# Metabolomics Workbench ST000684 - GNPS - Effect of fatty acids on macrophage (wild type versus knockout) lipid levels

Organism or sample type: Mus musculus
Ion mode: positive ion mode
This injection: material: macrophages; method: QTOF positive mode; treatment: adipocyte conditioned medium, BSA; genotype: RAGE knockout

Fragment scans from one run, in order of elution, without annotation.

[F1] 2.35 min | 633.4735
598.417 , 7
592.284 , 6
573.441 , 5
573.418 , 95
573.348 , 100
573.280 , 10
571.212 , 6
492.363 , 28
470.357 , 6
453.194 , 6
453.170 , 6
379.271 , 10
355.292 , 24
355.274 , 14
351.223 , 17
261.044 , 16
185.074 , 7
184.073 , 28
59.062 , 5

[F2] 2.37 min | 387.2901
387.286 , 33
370.327 , 4
370.303 , 12
370.146 , 6
352.345 , 12
352.285 , 5
345.277 , 3
328.189 , 2
328.072 , 8
327.225 , 100
327.082 , 10
321.211 , 8
321.199 , 3
320.262 , 2
305.244 , 4
301.130 , 7
298.308 , 7
297.274 , 3
215.180 , 3
215.149 , 5
173.130 , 15
152.063 , 3
131.079 , 3
88.114 , 3
74.096 , 2
59.062 , 5

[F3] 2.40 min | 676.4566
676.455 , 100
659.367 , 1
658.406 , 2
641.458 , 4
640.393 , 1
626.358 , 1
617.378 , 1
616.284 , 1
616.179 , 17
557.160 , 2
535.421 , 1
491.377 , 3
491.361 , 1
453.355 , 1
425.334 , 1
398.240 , 2
381.313 , 1
279.156 , 1
205.081 , 1
184.073 , 11
125.002 , 1

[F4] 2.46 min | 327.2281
327.227 , 100
310.309 , 2
310.278 , 2
310.223 , 1
309.289 , 1
285.179 , 1
251.049 , 1
250.998 , 1
233.038 , 1
228.092 , 1
226.117 , 1
215.025 , 2
174.993 , 1
153.071 , 1
152.061 , 1
98.983 , 1
62.061 , 1

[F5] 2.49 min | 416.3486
399.365 , 14
399.345 , 48
399.317 , 54
399.256 , 45
399.202 , 12
398.351 , 8
398.319 , 100
398.193 , 10
381.343 , 22
381.326 , 35
381.299 , 12
381.195 , 10
380.313 , 9
380.297 , 16
370.323 , 18
367.316 , 9
367.284 , 30
363.321 , 32
356.284 , 8
356.263 , 11
349.311 , 37
339.220 , 15
335.256 , 51
317.264 , 13
309.281 , 9
307.260 , 22
296.195 , 22
283.169 , 8
255.193 , 9
239.233 , 12
239.169 , 8
198.139 , 9
173.095 , 8
88.114 , 12
81.069 , 10
59.062 , 28

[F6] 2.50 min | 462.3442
454.344 , 2
453.844 , 3
445.347 , 4
445.310 , 7
445.240 , 4
445.126 , 3
444.379 , 5
444.295 , 3
429.086 , 3
427.306 , 100
426.346 , 2
421.308 , 8
421.191 , 7
403.212 , 11
389.317 , 2
385.279 , 2
377.244 , 3
341.014 , 3
325.041 , 2
285.242 , 33
229.214 , 2
217.108 , 5
211.208 , 2
111.044 , 2

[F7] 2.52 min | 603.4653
603.461 , 100
601.455 , 2
586.372 , 4
586.345 , 3
586.281 , 2
585.380 , 2
568.416 , 2
568.368 , 2
543.308 , 10
543.242 , 1
542.224 , 4
505.307 , 4
462.367 , 6
456.326 , 2
440.354 , 2
440.337 , 3
365.266 , 2
364.256 , 3
352.298 , 1
325.320 , 2
325.271 , 6
321.210 , 66
297.298 , 1
280.275 , 2
240.137 , 2
239.128 , 3
165.092 , 3

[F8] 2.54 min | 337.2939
337.291 , 100
320.291 , 1
319.279 , 1
279.095 , 1
263.261 , 1
216.951 , 1
99.062 , 1
59.063 , 25

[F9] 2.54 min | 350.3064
350.307 , 100
333.292 , 20
333.213 , 1
333.181 , 1
315.281 , 22
315.215 , 1
315.199 , 1
314.271 , 2
313.284 , 1
313.267 , 2
309.232 , 1
309.175 , 1
297.924 , 2
273.182 , 1
273.172 , 1
267.138 , 1
259.246 , 2
254.237 , 3
241.245 , 3
240.243 , 2
239.228 , 1
223.107 , 1
151.096 , 2
135.119 , 1
133.090 , 2
89.059 , 1
88.110 , 2
85.101 , 1
81.073 , 2
71.090 , 1
71.061 , 1
57.074 , 2

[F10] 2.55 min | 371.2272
371.223 , 100
354.341 , 1
354.319 , 2
354.303 , 4
353.319 , 6
336.313 , 1
336.291 , 2
326.315 , 1
326.281 , 2
321.287 , 1
312.308 , 6
312.294 , 3
311.300 , 1
311.283 , 2
310.321 , 2
310.302 , 1
303.267 , 2
288.090 , 1
268.262 , 2
259.188 , 3
206.199 , 1
181.055 , 1
168.063 , 1
140.010 , 1
135.116 , 2
129.100 , 1
129.057 , 3
111.040 , 1
110.973 , 1
102.131 , 1
101.107 , 1
88.113 , 1
85.101 , 1
71.084 , 1
59.062 , 26
57.071 , 1

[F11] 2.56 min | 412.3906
412.387 , 100
395.385 , 1
395.363 , 1
395.347 , 6
395.283 , 1
395.106 , 2
394.358 , 2
394.326 , 8
377.338 , 4
377.277 , 1
377.259 , 3
376.321 , 7
371.241 , 2
371.221 , 10
368.214 , 2
363.287 , 3
359.329 , 2
353.279 , 2
353.262 , 9
352.326 , 1
337.276 , 1
198.201 , 1
165.165 , 1
131.086 , 1
109.100 , 1
100.115 , 1
88.109 , 1
83.087 , 1
71.059 , 2
59.062 , 29
55.058 , 2

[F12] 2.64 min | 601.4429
601.448 , 100
592.931 , 17
584.404 , 1
584.312 , 1
565.455 , 1
539.212 , 3
480.809 , 2
416.295 , 2
416.256 , 3
415.274 , 1
415.251 , 5
374.308 , 1
313.304 , 2
309.203 , 1
301.146 , 2
243.158 , 2
221.143 , 3
177.110 , 2
175.090 , 1
133.086 , 6
101.109 , 1
89.059 , 4
87.042 , 1
73.065 , 1
59.064 , 2

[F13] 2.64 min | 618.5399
610.526 , 3
610.040 , 4
600.380 , 7
477.362 , 12
419.369 , 5
418.370 , 33
401.361 , 2
401.339 , 17
400.360 , 2
384.334 , 12
383.331 , 100
366.316 , 3
365.325 , 20
355.338 , 2
355.326 , 7
283.245 , 2
273.222 , 4
271.203 , 3
255.205 , 5
215.166 , 3
203.183 , 3
175.148 , 2
161.131 , 4
149.132 , 3
135.117 , 3

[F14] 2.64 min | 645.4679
645.471 , 100
637.451 , 11
636.960 , 7
636.937 , 1
628.496 , 2
628.479 , 2
627.372 , 5
610.449 , 2
585.316 , 2
504.369 , 3
482.398 , 1
482.358 , 1
470.343 , 1
460.293 , 3
454.344 , 1
397.238 , 1
372.202 , 1
366.153 , 1
366.131 , 1
363.781 , 2
357.333 , 1
353.227 , 2
315.222 , 2
313.310 , 1
221.136 , 2
177.115 , 1
133.086 , 3
89.056 , 1
59.061 , 1
57.073 , 1

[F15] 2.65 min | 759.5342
759.534 , 100
742.446 , 2
741.471 , 3
741.435 , 2
727.485 , 1
699.544 , 2
699.521 , 12
699.493 , 14
699.244 , 1
655.172 , 2
639.388 , 2
625.448 , 7
607.466 , 5
481.334 , 1
481.307 , 4
464.394 , 2
451.232 , 2
429.256 , 44
403.284 , 4
387.233 , 4
369.237 , 3
295.190 , 14
184.078 , 2

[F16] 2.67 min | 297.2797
297.281 , 20
280.162 , 34
279.228 , 2
279.166 , 4
265.253 , 3
206.087 , 24
205.085 , 9
150.027 , 95
149.023 , 100
122.029 , 4
121.028 , 3

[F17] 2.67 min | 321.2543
304.236 , 10
304.178 , 3
303.278 , 8
279.223 , 10
279.206 , 7
262.155 , 5
238.194 , 2
238.159 , 15
209.126 , 34
201.067 , 4
200.973 , 22
196.145 , 6
192.109 , 6
191.065 , 8
187.147 , 6
168.107 , 8
149.022 , 13
127.074 , 5
109.104 , 3
107.072 , 3
97.006 , 100
88.111 , 10
78.998 , 5

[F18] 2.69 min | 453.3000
453.298 , 100
436.371 , 12
435.396 , 1
435.276 , 1
421.315 , 1
418.353 , 1
409.227 , 1
400.327 , 1
393.296 , 1
393.184 , 1
391.219 , 1
366.205 , 1
349.212 , 1
240.163 , 2
239.147 , 2
177.112 , 1
133.085 , 1
59.060 , 1

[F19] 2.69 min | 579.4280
579.428 , 16
570.921 , 3
301.141 , 100

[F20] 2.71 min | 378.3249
378.322 , 100
361.337 , 5
361.318 , 3
361.296 , 2
361.245 , 2
361.211 , 1
360.305 , 1
343.296 , 1
343.233 , 1
343.171 , 2
341.773 , 2
337.293 , 21
337.270 , 1
325.224 , 2
318.147 , 1
265.220 , 1
257.966 , 2
256.965 , 3
218.055 , 1
214.959 , 1
157.085 , 1
131.080 , 1
123.115 , 8
100.114 , 14
95.087 , 1
88.110 , 1
87.046 , 1
84.090 , 1
83.089 , 1
81.070 , 2
79.058 , 1

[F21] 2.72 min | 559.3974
559.399 , 100
557.708 , 1
542.392 , 1
541.440 , 1
524.464 , 1
524.399 , 1
499.229 , 5
485.208 , 3
455.199 , 1
446.345 , 1
412.322 , 1
412.304 , 1
411.321 , 1
379.281 , 1
321.225 , 1
301.145 , 3
299.149 , 3
295.153 , 1
292.162 , 2
291.161 , 1
281.134 , 1
280.098 , 1
248.137 , 1
123.116 , 1
113.061 , 1
105.071 , 1
59.062 , 11

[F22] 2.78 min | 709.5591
709.567 , 19
691.412 , 4
649.511 , 3
649.436 , 7
649.399 , 7
647.189 , 2
594.516 , 7
431.306 , 6
430.316 , 3
430.282 , 5
423.432 , 6
379.281 , 100
353.269 , 92

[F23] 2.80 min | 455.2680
455.269 , 77
395.248 , 21
321.208 , 100
59.062 , 3

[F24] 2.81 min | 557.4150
555.626 , 4
549.406 , 37
549.374 , 5
548.899 , 100
540.453 , 7
540.419 , 9
540.391 , 12
499.296 , 5
497.300 , 4
453.197 , 11
428.277 , 8
421.204 , 8
419.361 , 7
409.207 , 8
397.243 , 7
372.234 , 16
371.227 , 38
357.339 , 7
353.220 , 6
319.762 , 4
313.309 , 16
301.146 , 7
301.133 , 7
279.167 , 11
279.110 , 10
279.090 , 18
243.149 , 5
221.136 , 4
199.129 , 5
177.121 , 6
177.105 , 7
155.097 , 6
133.085 , 26
89.060 , 17
73.065 , 4
59.064 , 12

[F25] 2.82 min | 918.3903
918.387 , 24
901.367 , 100
883.358 , 31
783.287 , 4
765.283 , 3

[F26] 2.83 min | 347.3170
330.015 , 40
329.297 , 47
312.292 , 13
302.978 , 6
298.281 , 38
283.277 , 19
279.096 , 37
270.253 , 6
200.171 , 10
176.987 , 10
174.129 , 49
151.096 , 14
149.024 , 9
140.079 , 9
99.044 , 4
98.983 , 31
88.112 , 14
69.047 , 100
59.065 , 21
59.060 , 4

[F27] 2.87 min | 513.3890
513.392 , 100
511.751 , 2
505.372 , 9
504.874 , 19
503.307 , 1
496.850 , 2
496.398 , 3
496.372 , 1
496.344 , 2
495.384 , 1
478.259 , 1
457.207 , 1
453.297 , 3
453.190 , 4
395.241 , 1
384.748 , 2
384.230 , 1
379.165 , 1
357.347 , 1
357.329 , 1
353.213 , 1
328.207 , 5
327.201 , 2
321.208 , 1
313.307 , 2
293.193 , 1
265.168 , 1
243.150 , 1
239.156 , 1
235.146 , 1
221.135 , 2
177.113 , 4
133.085 , 6
99.114 , 1
89.061 , 4
59.063 , 3

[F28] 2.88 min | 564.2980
564.299 , 44
546.928 , 2
529.406 , 3
504.278 , 100
461.230 , 7
443.223 , 65
399.323 , 3
392.293 , 14
294.310 , 5
184.072 , 3
173.079 , 11
161.959 , 4

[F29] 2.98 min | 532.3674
532.367 , 100
515.437 , 3
515.384 , 1
515.357 , 5
514.320 , 1
514.287 , 1
497.437 , 1
497.395 , 5
497.359 , 8
470.256 , 1
459.370 , 1
451.387 , 1
451.354 , 2
449.293 , 1
449.257 , 2
445.357 , 1
433.370 , 2
431.365 , 1
412.253 , 2
393.359 , 2
393.317 , 1
381.305 , 1
377.312 , 1
356.925 , 1
347.299 , 1
341.300 , 1
254.135 , 1
250.206 , 1
233.154 , 1
213.112 , 1
203.174 , 1
146.159 , 1
123.118 , 2
123.080 , 1
88.113 , 2
59.062 , 8

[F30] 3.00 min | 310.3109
310.310 , 100
293.278 , 4
293.174 , 28
279.153 , 3
275.249 , 1
268.170 , 2
268.118 , 2
265.181 , 7
264.209 , 1
250.178 , 7
250.171 , 1
237.112 , 6
228.235 , 3
227.185 , 1
227.173 , 2
225.193 , 1
219.098 , 2
209.121 , 3
209.097 , 4
183.182 , 2
176.150 , 2
168.103 , 2
149.023 , 8
135.117 , 2
124.076 , 2
123.121 , 1
101.058 , 4
84.086 , 2
81.073 , 1
57.070 , 1

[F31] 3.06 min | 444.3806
444.379 , 100
427.400 , 1
427.374 , 4
427.334 , 2
426.381 , 2
409.386 , 1
409.360 , 2
395.348 , 1
395.325 , 1
395.305 , 1
384.248 , 1
377.304 , 2
367.324 , 2
345.307 , 1
345.272 , 1
310.210 , 6
309.215 , 3
309.203 , 1
221.194 , 1
185.119 , 2
184.068 , 1
175.014 , 1
161.130 , 1
123.117 , 1
121.103 , 1
95.085 , 1
88.115 , 1
59.063 , 33

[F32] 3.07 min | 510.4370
510.430 , 100
493.411 , 50
493.346 , 4
493.275 , 2
492.379 , 2
492.354 , 2
461.346 , 2
450.287 , 2
367.283 , 2
283.188 , 4
283.172 , 2
240.124 , 1
240.064 , 2
221.136 , 2
184.077 , 3
177.109 , 3
133.085 , 1
104.110 , 1
89.062 , 4
59.061 , 2

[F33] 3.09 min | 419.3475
419.348 , 100
402.353 , 2
402.336 , 2
401.341 , 52
387.257 , 1
384.360 , 1
384.326 , 5
383.337 , 9
378.324 , 1
375.337 , 1
366.318 , 1
365.332 , 2
361.258 , 1
355.333 , 3
325.278 , 3
309.212 , 5
301.143 , 3
293.183 , 3
275.169 , 4
247.245 , 1
243.215 , 1
211.091 , 2
167.036 , 1
159.116 , 2
157.103 , 3
157.092 , 2
149.130 , 1
149.021 , 8
147.118 , 2
133.100 , 2
127.147 , 2
121.064 , 1
115.075 , 2
59.062 , 3
57.073 , 2

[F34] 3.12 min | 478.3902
461.373 , 8
446.338 , 4
443.409 , 8
443.382 , 17
443.336 , 15
443.273 , 6
443.258 , 5
443.216 , 5
437.304 , 21
425.379 , 58
425.325 , 4
419.241 , 5
383.319 , 4
374.291 , 5
365.317 , 5
355.321 , 4
337.287 , 4
311.295 , 9
309.207 , 5
285.261 , 5
231.211 , 5
195.172 , 6
191.177 , 10
173.135 , 4
167.993 , 8
163.143 , 4
159.118 , 4
153.132 , 4
147.121 , 3
135.117 , 4
123.114 , 5
121.099 , 5
116.051 , 5
109.099 , 6
88.112 , 100
59.062 , 7

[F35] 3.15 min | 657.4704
657.468 , 81
640.488 , 5
640.472 , 3
640.437 , 3
639.443 , 4
622.503 , 3
592.378 , 4
373.290 , 100
373.237 , 2
372.103 , 2
367.282 , 42
351.313 , 3
313.270 , 12
313.161 , 2
299.250 , 4
59.063 , 3

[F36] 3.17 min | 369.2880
369.290 , 100
324.326 , 29

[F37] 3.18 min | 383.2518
383.253 , 48
365.317 , 4
323.226 , 100
301.142 , 4

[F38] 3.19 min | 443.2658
443.266 , 46
425.374 , 23
383.249 , 26
341.242 , 2
323.226 , 100
309.210 , 30
256.262 , 7
123.117 , 3

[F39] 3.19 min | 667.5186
667.520 , 100
649.426 , 1
607.501 , 17
552.507 , 2
383.247 , 4
341.241 , 1
323.227 , 21
309.210 , 19

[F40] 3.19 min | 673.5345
673.534 , 78
638.463 , 3
613.502 , 6
389.267 , 6
367.278 , 19
329.243 , 100
